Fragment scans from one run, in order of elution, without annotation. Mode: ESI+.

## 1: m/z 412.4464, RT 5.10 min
59.064 6
97.066 9
107.089 1
116.112 1
125.099 1
151.151 1
237.259 5
282.315 27
296.339 15
324.315 5
338.375 7
352.352 13
356.390 11
377.343 8
394.445 31
395.388 49
412.445 100

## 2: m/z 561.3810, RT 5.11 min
59.064 6
88.113 1
273.093 2
283.103 3
356.385 7
501.293 1
501.350 3
515.456 2
526.422 4
543.414 1
544.382 3
544.402 3
561.388 100

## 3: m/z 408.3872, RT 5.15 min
71.087 3
113.134 2
149.023 100
167.033 14
261.153 4
279.162 13
391.281 80
408.385 15

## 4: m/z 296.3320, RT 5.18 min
121.029 3
149.023 100
205.084 19
279.158 20
296.331 27

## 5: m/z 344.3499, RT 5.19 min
98.985 5
153.072 3
174.991 7
215.026 6
228.097 3
229.097 3
250.999 7
251.054 4
282.315 10
284.334 3
303.146 10
327.006 15
327.077 100
327.201 6
327.287 2
327.338 3
344.350 75

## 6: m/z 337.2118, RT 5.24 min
59.063 100
279.092 5
337.214 67

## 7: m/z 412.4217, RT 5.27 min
59.063 8
69.068 7
95.083 5
97.057 11
282.328 11
284.285 14
338.330 12
338.354 5
340.391 14
352.363 8
356.351 100
368.398 5
377.364 8
394.401 8
394.445 16
395.258 13
395.376 25
395.389 82

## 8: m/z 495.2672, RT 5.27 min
59.063 4
301.129 5
413.273 100
477.405 7
477.489 7
495.266 7

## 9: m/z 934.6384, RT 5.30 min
415.175 4
471.236 5
527.301 8
563.229 2
581.237 5
583.366 1
619.289 3
637.297 7
639.422 1
675.356 4
693.361 11
731.419 7
749.424 16
787.468 1
805.490 5
843.536 1
861.543 2
934.637 100

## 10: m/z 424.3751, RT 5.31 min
59.063 2
113.060 2
239.144 3
254.279 3
282.304 3
282.323 10
298.317 6
312.367 3
322.302 2
364.392 19
366.362 4
366.384 2
389.386 5
406.403 11
406.436 4
407.337 2
407.387 10
424.380 100

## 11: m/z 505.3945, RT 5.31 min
59.064 9
368.384 4
505.392 100

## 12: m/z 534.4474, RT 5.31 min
59.062 1
88.114 19
102.126 2
239.123 4
245.215 6
256.303 11
307.100 5
312.356 6
335.236 5
363.167 12
397.056 12
419.237 9
475.295 6
516.367 2
516.399 6
517.341 22
517.359 15
534.451 100

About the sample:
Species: Mus musculus
Run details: treatment: control diet; strain: C57BL/6; time: 16 weeks of age; material: dorsal root ganglia
Study: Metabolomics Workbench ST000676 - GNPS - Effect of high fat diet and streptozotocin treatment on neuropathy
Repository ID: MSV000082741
